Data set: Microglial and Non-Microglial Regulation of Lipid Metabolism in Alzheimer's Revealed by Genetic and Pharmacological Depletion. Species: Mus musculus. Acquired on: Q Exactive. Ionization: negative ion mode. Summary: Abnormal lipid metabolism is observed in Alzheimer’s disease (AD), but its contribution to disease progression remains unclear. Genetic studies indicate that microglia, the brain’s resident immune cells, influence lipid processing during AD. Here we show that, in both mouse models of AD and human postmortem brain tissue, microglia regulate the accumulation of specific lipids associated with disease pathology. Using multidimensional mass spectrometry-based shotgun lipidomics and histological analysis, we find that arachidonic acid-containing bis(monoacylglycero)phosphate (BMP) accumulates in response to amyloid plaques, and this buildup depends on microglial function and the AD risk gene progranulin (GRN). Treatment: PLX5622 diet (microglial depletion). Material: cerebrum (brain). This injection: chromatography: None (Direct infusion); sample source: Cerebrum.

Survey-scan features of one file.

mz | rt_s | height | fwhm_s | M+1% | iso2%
880.568 | 148 | 1.5e4 | 10 | - | -
729.542 | 148 | 1.2e4 | 13 | - | -
651.386 | 149 | 1.5e4 | 3 | - | -
940.827 | 149 | 1.8e4 | 10 | - | -
779.575 | 150 | 1.8e4 | 6 | - | -
781.531 | 150 | 1.7e4 | 3 | - | -
893.534 | 150 | 1.7e4 | 9 | - | -
728.510 | 150 | 1.5e4 | 5 | - | -
553.255 | 150 | 1.4e4 | 6 | - | -
789.526 | 150 | 1.2e4 | 5 | - | -
693.439 | 150 | 1.2e4 | 5 | - | -
871.532 | 151 | 1.9e4 | 10 | - | -
801.545 | 151 | 1.8e4 | 12 | - | -
604.253 | 151 | 1.7e4 | 9 | - | -
865.571 | 151 | 1.3e4 | 5 | - | -
968.845 | 151 | 1.2e4 | 7 | - | -
564.533 | 151 | 2.0e4 | 14 | - | -
819.515 | 151 | 1.7e4 | 8 | - | -
795.570 | 151 | 1.7e4 | 4 | - | -
841.531 | 151 | 1.7e4 | 5 | - | -
889.558 | 151 | 1.6e4 | 10 | - | -
997.825 | 151 | 1.4e4 | 12 | - | -
657.532 | 151 | 1.2e4 | 5 | - | -
834.618 | 151 | 9.6e3 | 6 | - | -
893.618 | 152 | 2.1e4 | 19 | - | -
729.561 | 152 | 2.0e4 | 11 | - | -
762.346 | 152 | 1.7e4 | 9 | - | -
807.534 | 152 | 1.7e4 | 22 | - | -
765.565 | 152 | 1.6e4 | 7 | - | -
747.496 | 152 | 1.6e4 | 10 | - | -
975.831 | 152 | 1.5e4 | 8 | - | -
673.552 | 152 | 1.5e4 | 3 | - | -
584.354 | 152 | 1.4e4 | 24 | - | -
984.823 | 152 | 1.4e4 | 6 | - | -
886.938 | 152 | 1.4e4 | 6 | - | -
769.390 | 152 | 1.4e4 | 4 | - | -
700.498 | 152 | 2.1e4 | 12 | - | -
721.517 | 152 | 2.0e4 | 4 | - | -
709.941 | 152 | 2.0e4 | 13 | - | -
797.514 | 152 | 1.1e4 | 3 | - | -
564.278 | 153 | 1.8e4 | 11 | - | -
728.510 | 153 | 1.8e4 | 9 | - | -
722.970 | 153 | 1.7e4 | 2 | - | -
771.978 | 153 | 1.5e4 | 5 | - | -
693.654 | 154 | 1.7e4 | 4 | - | -
835.487 | 154 | 1.5e4 | 3 | - | -
752.006 | 155 | 1.8e4 | 8 | - | -
860.523 | 155 | 1.7e4 | 5 | - | -
830.589 | 155 | 1.4e4 | 6 | - | -
643.552 | 155 | 2.2e4 | 16 | - | -
822.524 | 155 | 2.1e4 | 4 | - | -
802.956 | 155 | 2.1e4 | 38 | - | -
858.925 | 155 | 1.6e4 | 4 | - | -
977.785 | 155 | 1.6e4 | 5 | - | -
570.339 | 155 | 1.5e4 | 10 | - | -
722.338 | 155 | 1.5e4 | 4 | - | -
764.469 | 155 | 1.3e4 | 4 | - | -
971.765 | 155 | 1.3e4 | 4 | - | -
702.963 | 155 | 1.2e4 | 9 | - | -
744.951 | 156 | 2.1e4 | 12 | - | -
729.454 | 156 | 2.1e4 | 6 | - | -
765.431 | 156 | 2.1e4 | 4 | - | -
600.255 | 156 | 1.9e4 | 27 | - | -
746.468 | 156 | 1.9e4 | 14 | - | -
860.541 | 156 | 1.9e4 | 7 | - | -
675.485 | 156 | 1.8e4 | 6 | - | -
736.438 | 156 | 1.8e4 | 14 | - | -
775.933 | 156 | 1.8e4 | 16 | - | -
781.515 | 156 | 1.8e4 | 3 | - | -
913.527 | 156 | 1.7e4 | 21 | - | -
892.642 | 156 | 1.7e4 | 16 | - | -
842.503 | 156 | 1.7e4 | 7 | - | -
673.552 | 156 | 1.7e4 | 17 | - | -
742.383 | 156 | 1.7e4 | 12 | - | -
604.323 | 156 | 1.6e4 | 4 | - | -
843.592 | 156 | 1.5e4 | 16 | - | -
782.432 | 156 | 1.5e4 | 7 | - | -
666.441 | 156 | 1.5e4 | 6 | - | -
867.505 | 156 | 1.4e4 | 5 | - | -
908.535 | 156 | 1.4e4 | 5 | - | -
624.299 | 156 | 1.3e4 | 14 | - | -
917.486 | 156 | 1.3e4 | 4 | - | -
557.334 | 156 | 1.1e4 | 5 | - | -
584.355 | 156 | 1.7e4 | 10 | - | -
567.123 | 156 | 1.4e4 | 6 | - | -
717.524 | 157 | 1.6e4 | 21 | - | -
893.534 | 157 | 1.5e4 | 4 | - | -
754.440 | 157 | 1.4e4 | 8 | - | -
781.531 | 159 | 1.8e4 | 10 | - | -
746.970 | 159 | 1.8e4 | 17 | - | -
762.346 | 159 | 1.2e4 | 4 | - | -
689.392 | 160 | 1.2e4 | 4 | - | -
870.619 | 160 | 1.1e4 | 5 | - | -
670.957 | 161 | 1.9e4 | 8 | - | -
807.533 | 161 | 1.8e4 | 12 | - | -
604.252 | 161 | 1.6e4 | 7 | - | -
880.568 | 161 | 1.4e4 | 6 | - | -
775.530 | 161 | 1.4e4 | 15 | - | -
918.944 | 161 | 1.1e4 | 3 | - | -
937.804 | 161 | 1.0e4 | 7 | - | -
865.570 | 161 | 9.5e3 | 4 | - | -
977.784 | 162 | 1.4e4 | 5 | - | -
693.531 | 163 | 1.2e4 | 4 | - | -
736.948 | 163 | 1.3e4 | 8 | - | -
552.271 | 164 | 1.8e4 | 8 | - | -
624.951 | 164 | 1.8e4 | 27 | - | -
984.823 | 164 | 1.5e4 | 29 | - | -
975.831 | 164 | 1.4e4 | 13 | - | -
599.319 | 164 | 1.2e4 | 11 | - | -
860.541 | 164 | 2.0e4 | 7 | - | -
785.489 | 164 | 1.9e4 | 17 | 64 | -
685.515 | 164 | 1.9e4 | 6 | - | -
575.945 | 164 | 1.8e4 | 5 | - | -
661.544 | 164 | 1.7e4 | 5 | - | -
884.599 | 164 | 1.6e4 | 5 | - | -
721.518 | 164 | 1.6e4 | 6 | - | -
682.444 | 164 | 1.1e4 | 4 | - | -
678.401 | 165 | 2.0e4 | 6 | - | -
710.970 | 165 | 1.7e4 | 16 | - | -
756.934 | 165 | 1.6e4 | 9 | - | -
613.300 | 165 | 1.5e4 | 16 | - | -
745.556 | 165 | 1.4e4 | 5 | - | -
742.383 | 165 | 1.3e4 | 7 | - | -
925.923 | 165 | 1.1e4 | 6 | - | -
893.931 | 165 | 9.3e3 | 5 | - | -
771.475 | 165 | 2.0e4 | 9 | - | -
729.561 | 165 | 1.8e4 | 3 | - | -
655.549 | 165 | 1.7e4 | 5 | - | -
712.369 | 165 | 1.7e4 | 9 | - | -
729.542 | 165 | 1.5e4 | 16 | - | -
685.542 | 165 | 1.5e4 | 8 | - | -
826.455 | 165 | 1.3e4 | 4 | - | -
594.288 | 165 | 1.2e4 | 7 | - | -
889.559 | 165 | 1.2e4 | 4 | - | -
795.571 | 166 | 1.2e4 | 4 | - | -
580.279 | 166 | 1.2e4 | 6 | - | -
573.328 | 166 | 1.1e4 | 8 | - | -
900.857 | 167 | 1.7e4 | 38 | - | -
604.253 | 167 | 1.5e4 | 15 | - | -
796.482 | 167 | 1.5e4 | 14 | - | -
781.532 | 167 | 1.1e4 | 3 | - | -
971.765 | 167 | 1.1e4 | 5 | - | -
657.532 | 167 | 1.0e4 | 6 | - | -
812.578 | 167 | 2.1e4 | 23 | - | -
752.007 | 167 | 1.5e4 | 10 | - | -
604.324 | 167 | 1.1e4 | 7 | - | -
599.362 | 167 | 1.0e4 | 5 | - | -
893.441 | 168 | 1.8e4 | 5 | - | -
797.439 | 168 | 1.8e4 | 25 | - | -
588.322 | 168 | 1.4e4 | 6 | - | -
959.785 | 168 | 1.4e4 | 5 | - | -
563.333 | 168 | 1.3e4 | 13 | - | -
558.312 | 168 | 1.2e4 | 6 | - | -
678.402 | 169 | 2.1e4 | 6 | - | -
564.534 | 169 | 2.1e4 | 10 | - | -
834.564 | 169 | 2.0e4 | 7 | - | -
901.542 | 169 | 2.0e4 | 7 | - | -
771.977 | 169 | 1.7e4 | 9 | - | -
913.578 | 169 | 1.7e4 | 26 | - | -
968.845 | 169 | 1.7e4 | 14 | - | -
877.938 | 169 | 1.6e4 | 4 | - | -
689.393 | 169 | 1.5e4 | 6 | - | -
759.478 | 169 | 1.4e4 | 6 | - | -
781.517 | 169 | 1.4e4 | 7 | - | -
680.954 | 169 | 1.3e4 | 6 | - | -
860.524 | 169 | 1.1e4 | 4 | - | -
664.425 | 170 | 2.0e4 | 19 | - | -
761.949 | 170 | 1.5e4 | 16 | - | -
633.330 | 170 | 1.2e4 | 4 | - | -
651.386 | 170 | 1.2e4 | 11 | - | -
693.673 | 170 | 1.7e4 | 3 | - | -
717.524 | 170 | 1.5e4 | 6 | - | -
865.570 | 170 | 1.3e4 | 7 | - | -
825.930 | 171 | 1.8e4 | 9 | - | -
793.499 | 171 | 1.6e4 | 10 | - | -
853.576 | 171 | 1.5e4 | 8 | - | -
819.534 | 171 | 1.3e4 | 4 | - | -
649.277 | 171 | 1.0e4 | 4 | - | -
711.977 | 171 | 1.8e4 | 20 | - | -
625.942 | 171 | 1.5e4 | 5 | - | -
712.985 | 172 | 2.0e4 | 17 | - | -
710.970 | 172 | 1.6e4 | 5 | - | -
759.938 | 172 | 1.4e4 | 4 | - | -
729.561 | 172 | 1.5e4 | 17 | - | -
624.299 | 172 | 1.3e4 | 9 | - | -
617.329 | 172 | 1.3e4 | 5 | - | -
580.279 | 172 | 1.1e4 | 3 | - | -
856.928 | 173 | 1.6e4 | 17 | - | -
594.288 | 173 | 1.8e4 | 10 | - | -
997.825 | 174 | 8.8e3 | 3 | - | -
871.531 | 175 | 2.1e4 | 11 | - | -
736.438 | 175 | 1.8e4 | 21 | - | -
721.518 | 175 | 1.6e4 | 9 | - | -
605.246 | 175 | 1.5e4 | 4 | - | -
724.945 | 175 | 1.1e4 | 7 | - | -
856.506 | 175 | 1.7e4 | 24 | - | -
819.515 | 175 | 1.5e4 | 21 | - | -
560.452 | 175 | 1.4e4 | 4 | - | -
722.970 | 176 | 2.2e4 | 13 | - | -
564.278 | 176 | 2.0e4 | 24 | - | -
593.407 | 176 | 1.9e4 | 15 | - | -
758.468 | 176 | 1.7e4 | 4 | - | -
695.359 | 176 | 1.6e4 | 13 | - | -
745.556 | 176 | 1.6e4 | 15 | - | -
685.515 | 176 | 1.5e4 | 6 | - | -
659.276 | 176 | 1.4e4 | 7 | - | -
775.529 | 176 | 1.4e4 | 9 | - | -
599.319 | 176 | 1.4e4 | 3 | - | -
823.579 | 176 | 1.1e4 | 10 | - | -
746.970 | 176 | 2.0e4 | 11 | - | -
851.524 | 176 | 2.0e4 | 11 | - | -
780.528 | 176 | 1.9e4 | 7 | - | -
695.462 | 176 | 1.9e4 | 15 | - | -
830.589 | 176 | 1.8e4 | 23 | - | -
625.292 | 176 | 1.8e4 | 6 | - | -
968.845 | 176 | 1.7e4 | 8 | - | -
884.599 | 176 | 1.6e4 | 7 | - | -
789.526 | 176 | 1.6e4 | 7 | - | -
843.592 | 176 | 1.6e4 | 12 | - | -
588.322 | 176 | 1.3e4 | 5 | - | -
712.439 | 176 | 1.2e4 | 5 | - | -
858.925 | 177 | 1.6e4 | 7 | - | -
907.530 | 177 | 1.8e4 | 21 | - | -
826.455 | 177 | 1.3e4 | 13 | - | -
675.939 | 178 | 1.5e4 | 3 | - | -
869.951 | 178 | 1.5e4 | 3 | - | -
764.469 | 178 | 1.3e4 | 3 | - | -
790.936 | 178 | 1.9e4 | 25 | - | -
675.484 | 178 | 1.7e4 | 10 | - | -
902.932 | 178 | 1.6e4 | 21 | - | -
845.607 | 178 | 1.3e4 | 5 | - | -
557.334 | 178 | 1.2e4 | 8 | - | -
880.568 | 179 | 2.0e4 | 12 | - | -
888.479 | 179 | 1.6e4 | 7 | - | -
801.545 | 179 | 1.6e4 | 23 | - | -
781.531 | 179 | 1.5e4 | 14 | - | -
563.333 | 179 | 1.4e4 | 4 | - | -
860.524 | 179 | 1.3e4 | 6 | - | -
775.933 | 179 | 1.7e4 | 12 | - | -
758.386 | 179 | 1.3e4 | 4 | - | -
756.934 | 179 | 1.2e4 | 4 | - | -
736.948 | 179 | 1.1e4 | 5 | - | -
785.992 | 180 | 1.3e4 | 7 | - | -
743.540 | 181 | 2.2e4 | 8 | - | -
678.463 | 181 | 2.1e4 | 5 | - | -
740.007 | 181 | 2.1e4 | 8 | - | -
788.522 | 181 | 1.9e4 | 5 | - | -
703.516 | 181 | 1.7e4 | 16 | - | -
604.313 | 181 | 1.6e4 | 3 | - | -
865.570 | 181 | 1.4e4 | 6 | - | -
719.465 | 181 | 1.3e4 | 6 | - | -
819.534 | 181 | 1.2e4 | 3 | - | -
893.534 | 181 | 1.1e4 | 5 | - | -
675.939 | 182 | 2.0e4 | 6 | - | -
826.549 | 182 | 1.9e4 | 7 | - | -
925.923 | 182 | 9.9e3 | 10 | - | -
725.936 | 182 | 2.0e4 | 4 | - | -
956.921 | 182 | 1.3e4 | 7 | - | -
651.405 | 183 | 1.6e4 | 4 | - | -
717.524 | 183 | 1.3e4 | 8 | - | -
939.833 | 183 | 1.0e4 | 3 | - | -
575.946 | 183 | 9.2e3 | 6 | - | -
911.558 | 183 | 1.4e4 | 12 | - | -
875.926 | 183 | 1.4e4 | 15 | - | -
816.856 | 183 | 1.3e4 | 5 | - | -
581.512 | 184 | 1.6e4 | 15 | - | -
902.950 | 184 | 1.6e4 | 23 | - | -
893.932 | 184 | 1.5e4 | 6 | - | -
771.978 | 184 | 1.3e4 | 3 | - | -
968.845 | 184 | 1.2e4 | 3 | - | -
807.548 | 185 | 2.0e4 | 4 | - | -
700.497 | 185 | 2.0e4 | 14 | - | -
874.605 | 185 | 1.6e4 | 10 | - | -
711.978 | 185 | 1.4e4 | 6 | - | -
902.636 | 185 | 1.4e4 | 6 | - | -
892.642 | 185 | 1.1e4 | 8 | - | -
598.495 | 185 | 1.1e4 | 7 | - | -
845.563 | 186 | 1.8e4 | 8 | - | -
908.922 | 186 | 1.6e4 | 8 | - | -
625.292 | 186 | 1.3e4 | 10 | - | -
899.205 | 187 | 1.4e4 | 5 | - | -
718.957 | 187 | 9.7e3 | 6 | - | -
766.568 | 187 | 9.7e3 | 6 | - | -
640.290 | 188 | 1.7e4 | 6 | - | -
714.369 | 188 | 1.5e4 | 6 | - | -
898.209 | 188 | 1.4e4 | 8 | - | -
803.516 | 188 | 1.3e4 | 6 | - | -
668.304 | 188 | 1.1e4 | 4 | - | -
972.769 | 188 | 1.1e4 | 7 | - | -
866.543 | 188 | 1.0e4 | 5 | - | -
566.236 | 188 | 8.4e3 | 5 | - | -
864.434 | 188 | 7.5e3 | 2 | - | -
673.552 | 188 | 2.0e4 | 9 | 43 | -
797.437 | 188 | 1.9e4 | 8 | - | -
581.432 | 188 | 9.3e3 | 5 | - | -
834.618 | 189 | 2.0e4 | 7 | - | -
820.560 | 189 | 1.9e4 | 6 | 60 | -
568.968 | 189 | 1.8e4 | 6 | - | -
611.094 | 189 | 1.6e4 | 18 | - | -
844.640 | 189 | 1.6e4 | 6 | - | -
842.545 | 189 | 1.5e4 | 6 | 56 | -
868.561 | 189 | 1.4e4 | 6 | - | -
695.411 | 189 | 1.4e4 | 6 | - | -
667.322 | 189 | 1.3e4 | 6 | - | -
582.276 | 189 | 1.2e4 | 6 | - | -
556.315 | 189 | 1.2e4 | 8 | - | -
770.393 | 189 | 1.1e4 | 5 | - | -
734.953 | 189 | 1.1e4 | 4 | - | -
960.787 | 189 | 1.1e4 | 5 | - | -
660.279 | 189 | 1.1e4 | 6 | - | -
603.270 | 189 | 9.1e3 | 6 | - | -
724.498 | 189 | 1.6e4 | 7 | - | -
856.568 | 189 | 1.4e4 | 3 | - | -
740.008 | 189 | 1.3e4 | 3 | - | -
786.944 | 189 | 9.7e3 | 6 | - | -
823.530 | 189 | 9.2e3 | 4 | - | -
700.498 | 189 | 8.4e3 | 6 | - | -
580.279 | 190 | 2.1e4 | 13 | - | -
798.482 | 190 | 2.0e4 | 6 | - | -
696.353 | 190 | 1.9e4 | 7 | - | -
725.450 | 190 | 1.8e4 | 6 | - | -
839.504 | 190 | 1.7e4 | 5 | - | -
919.327 | 190 | 1.6e4 | 6 | - | -
949.504 | 190 | 1.6e4 | 17 | - | -
869.514 | 190 | 1.5e4 | 4 | - | -
789.525 | 190 | 1.5e4 | 5 | - | -
979.514 | 190 | 1.4e4 | 6 | - | -
860.636 | 190 | 1.4e4 | 6 | - | -
766.435 | 190 | 1.4e4 | 6 | - | -
603.474 | 190 | 1.3e4 | 4 | - | -
792.528 | 190 | 1.3e4 | 5 | - | -
595.282 | 190 | 1.2e4 | 8 | - | -
761.949 | 190 | 1.2e4 | 5 | - | -
570.304 | 190 | 1.1e4 | 4 | - | -
566.440 | 190 | 1.0e4 | 13 | - | -
558.330 | 190 | 1.0e4 | 6 | - | -
764.343 | 190 | 9.9e3 | 5 | - | -
739.438 | 190 | 8.7e3 | 3 | - | -
565.116 | 190 | 8.3e3 | 4 | - | -
793.500 | 190 | 8.0e3 | 5 | - | -
660.551 | 190 | 1.9e4 | 23 | - | -
618.964 | 190 | 1.8e4 | 6 | - | -
971.765 | 190 | 1.8e4 | 8 | - | -
818.486 | 190 | 1.7e4 | 7 | - | -
827.517 | 190 | 1.5e4 | 7 | 77 | -
959.786 | 190 | 1.5e4 | 7 | - | -
792.356 | 190 | 1.3e4 | 6 | - | -
604.965 | 190 | 1.1e4 | 9 | - | -
740.170 | 190 | 1.1e4 | 6 | - | -
798.442 | 190 | 9.9e3 | 6 | - | -
631.505 | 190 | 9.5e3 | 6 | - | -
565.218 | 190 | 8.0e3 | 5 | - | -
895.439 | 190 | 7.3e3 | 6 | - | -
826.455 | 191 | 1.7e4 | 6 | - | -
862.651 | 191 | 1.5e4 | 2 | - | -
855.462 | 191 | 1.4e4 | 6 | - | -
923.452 | 191 | 1.3e4 | 6 | - | -
943.416 | 191 | 1.2e4 | 6 | - | -
842.525 | 191 | 1.1e4 | 6 | - | -
763.349 | 191 | 1.1e4 | 6 | - | -
918.944 | 191 | 1.1e4 | 9 | - | -
741.166 | 191 | 9.5e3 | 8 | - | -
601.514 | 191 | 9.0e3 | 6 | - | -
817.500 | 191 | 7.8e3 | 5 | - | -
807.534 | 191 | 7.5e3 | 4 | - | -
620.960 | 192 | 1.5e4 | 6 | - | -
651.405 | 193 | 1.1e4 | 5 | - | -
831.535 | 193 | 1.0e4 | 4 | - | -
856.928 | 193 | 9.3e3 | 8 | - | -
874.605 | 193 | 8.8e3 | 4 | - | -
893.619 | 193 | 1.8e4 | 2 | - | -
728.376 | 193 | 1.7e4 | 6 | - | -
776.555 | 193 | 1.6e4 | 5 | - | -
785.489 | 193 | 1.6e4 | 3 | - | -
567.272 | 193 | 1.3e4 | 2 | - | -
826.548 | 193 | 1.2e4 | 4 | - | -
710.468 | 193 | 1.1e4 | 3 | - | -
858.925 | 194 | 1.6e4 | 14 | - | -
709.941 | 194 | 1.5e4 | 15 | - | -
712.985 | 194 | 1.3e4 | 7 | - | -
725.936 | 194 | 1.3e4 | 6 | - | -
807.548 | 194 | 1.3e4 | 3 | - | -
736.949 | 195 | 1.8e4 | 18 | - | -
718.958 | 195 | 1.2e4 | 8 | - | -
842.525 | 195 | 1.2e4 | 9 | - | -
654.961 | 195 | 9.6e3 | 4 | - | -
552.973 | 195 | 9.4e3 | 3 | - | -
693.523 | 196 | 1.8e4 | 5 | - | -
659.536 | 196 | 1.7e4 | 10 | - | -
834.618 | 196 | 1.7e4 | 9 | - | -
979.514 | 196 | 1.7e4 | 4 | - | -
771.529 | 196 | 1.6e4 | 15 | - | -
724.367 | 196 | 1.6e4 | 9 | - | -
943.416 | 196 | 1.5e4 | 6 | - | -
835.623 | 196 | 1.5e4 | 7 | - | -
866.544 | 196 | 1.4e4 | 2 | - | -
734.953 | 196 | 1.3e4 | 8 | - | -
770.393 | 196 | 1.3e4 | 3 | - | -
766.434 | 196 | 1.2e4 | 17 | - | -
798.442 | 196 | 1.2e4 | 7 | - | -
